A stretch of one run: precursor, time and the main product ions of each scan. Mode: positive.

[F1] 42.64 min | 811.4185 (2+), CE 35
Mass  Abund %
666.055  12
680.075  49
681.003  9
722.633  12
736.598  100
737.549  13
787.856  10
788.574  12
1164.527  17
1165.590  9

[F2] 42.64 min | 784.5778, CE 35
Mass  Abund %
374.460  72
384.922  55
502.337  61
503.426  100
504.729  78
521.145  84
737.911  66
748.185  58
756.179  62
766.315  62

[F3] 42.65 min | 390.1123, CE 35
Mass  Abund %
137.072  24
163.994  24
307.960  92
333.663  30
347.145  95
348.254  64
362.356  23
371.244  54
372.301  100
373.267  22

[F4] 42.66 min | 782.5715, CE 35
Mass  Abund %
344.351  7
396.161  12
502.258  98
517.988  11
520.360  100
567.754  10
599.772  12
735.947  24
750.383  11
763.786  14

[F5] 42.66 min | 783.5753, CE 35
Mass  Abund %
491.574  7
502.355  100
503.309  17
520.384  69
521.370  16
629.379  9
699.942  6
723.576  7
738.170  7
773.347  17

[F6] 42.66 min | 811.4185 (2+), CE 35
Mass  Abund %
680.088  81
680.992  17
722.648  22
736.284  100
737.034  100
788.127  31
1065.498  15
1164.597  30
1165.576  15
1221.545  13

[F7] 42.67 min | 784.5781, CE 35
Mass  Abund %
427.135  27
441.947  34
502.269  41
503.478  100
521.719  39
559.456  32
621.387  34
622.406  53
737.883  100
756.569  39

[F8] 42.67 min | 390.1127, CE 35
Mass  Abund %
137.080  30
165.005  15
308.007  89
319.192  21
344.060  17
347.181  100
348.292  47
371.990  46
376.071  29
380.758  31

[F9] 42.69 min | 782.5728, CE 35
Mass  Abund %
502.273  100
520.340  50
553.129  7
599.311  12
620.607  22
642.505  7
669.691  10
736.115  19
739.643  8
750.961  11

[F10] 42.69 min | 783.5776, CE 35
Mass  Abund %
443.450  16
502.354  100
503.495  34
520.352  94
521.297  31
571.614  17
599.603  35
641.483  11
652.435  20
736.928  12

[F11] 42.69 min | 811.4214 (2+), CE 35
Mass  Abund %
666.575  7
680.080  47
680.909  8
723.133  8
736.580  100
737.505  18
788.138  19
1065.494  9
1164.533  16
1165.520  11

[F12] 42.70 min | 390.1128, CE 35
Mass  Abund %
164.169  27
165.114  30
298.078  19
308.044  100
322.043  32
347.238  89
348.183  75
371.246  22
372.241  66
376.082  26

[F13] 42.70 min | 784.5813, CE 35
Mass  Abund %
502.568  75
503.473  100
504.575  33
626.647  26
643.113  49
645.009  27
689.429  30
738.147  70
748.097  40
767.155  28

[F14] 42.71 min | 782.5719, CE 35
Mass  Abund %
436.857  10
472.065  20
502.398  100
516.111  18
520.291  59
620.540  14
651.514  95
736.590  16
751.423  43
764.448  89

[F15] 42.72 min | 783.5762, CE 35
Mass  Abund %
359.386  14
451.355  6
502.484  100
503.111  9
520.709  32
549.682  5
574.165  7
710.443  5
712.191  13
737.003  15

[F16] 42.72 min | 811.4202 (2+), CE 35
Mass  Abund %
666.043  14
680.094  46
680.991  10
722.712  12
736.620  100
737.552  16
788.071  18
793.792  7
1164.513  16
1165.498  9

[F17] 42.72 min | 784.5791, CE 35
Mass  Abund %
502.225  50
503.172  81
504.374  51
511.395  22
521.292  62
723.607  22
738.023  100
756.053  27
765.849  52
766.532  23

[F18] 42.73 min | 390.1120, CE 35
Mass  Abund %
137.057  23
251.222  22
282.068  20
308.018  82
347.240  82
348.156  47
371.366  39
372.308  100
375.047  30
380.923  31

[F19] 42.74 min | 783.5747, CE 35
Mass  Abund %
502.284  100
503.528  67
520.271  36
521.533  17
535.361  21
599.651  14
620.694  7
681.808  18
739.627  11
764.483  8

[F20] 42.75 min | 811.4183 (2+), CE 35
Mass  Abund %
666.102  10
680.072  47
680.963  10
722.560  12
736.567  100
737.597  19
787.902  13
788.712  11
1164.491  15
1165.564  11

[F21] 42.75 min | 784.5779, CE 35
Mass  Abund %
487.026  32
502.412  100
517.504  34
521.331  84
553.359  39
643.203  58
738.033  70
765.710  28
766.392  42
770.419  34

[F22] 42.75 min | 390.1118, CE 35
Mass  Abund %
164.113  19
165.154  39
283.182  21
307.959  100
321.986  28
344.222  22
347.174  83
348.222  55
372.320  66
375.942  23

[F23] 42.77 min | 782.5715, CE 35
Mass  Abund %
366.371  9
395.445  9
446.500  14
501.545  8
502.436  100
519.947  35
599.880  8
620.424  52
669.829  12
763.356  29

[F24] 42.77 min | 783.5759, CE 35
Mass  Abund %
385.114  7
443.225  3
502.380  100
503.242  18
520.343  33
521.311  3
529.324  3
599.624  5
621.309  4
737.098  6

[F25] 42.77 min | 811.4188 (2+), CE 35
Mass  Abund %
679.817  39
680.576  46
722.648  17
736.341  81
737.025  100
788.167  25
793.202  13
1065.495  12
1164.548  22
1165.555  15

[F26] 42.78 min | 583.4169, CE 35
Mass  Abund %
207.212  4
209.184  3
221.222  13
235.134  3
385.306  6
399.318  7
425.489  9
477.356  4
491.366  100
565.352  11

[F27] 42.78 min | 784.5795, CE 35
Mass  Abund %
489.429  41
504.262  60
520.394  100
534.435  39
602.375  35
643.657  69
703.130  86
737.796  41
754.079  86
766.180  88

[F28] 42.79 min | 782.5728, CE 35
Mass  Abund %
375.089  22
502.008  16
520.229  100
571.247  15
598.221  28
599.654  45
620.624  16
706.583  9
722.440  47

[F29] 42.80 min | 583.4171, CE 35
Mass  Abund %
221.166  11
235.069  3
247.264  3
377.329  4
385.334  5
399.348  5
425.409  10
477.380  4
491.342  100
565.390  9

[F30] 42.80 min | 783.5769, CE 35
Mass  Abund %
443.153  16
476.354  11
502.320  99
503.424  21
520.339  100
521.364  9
541.019  8
620.699  8
644.147  11
652.792  20

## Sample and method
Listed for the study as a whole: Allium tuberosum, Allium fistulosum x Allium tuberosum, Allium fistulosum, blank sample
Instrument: LTQ-FT (Thermo Fisher Scientific)
This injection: organism: Allium fistulosum x Allium tuberosum; tissue: leaf; cultivar: Nakamidori
Study: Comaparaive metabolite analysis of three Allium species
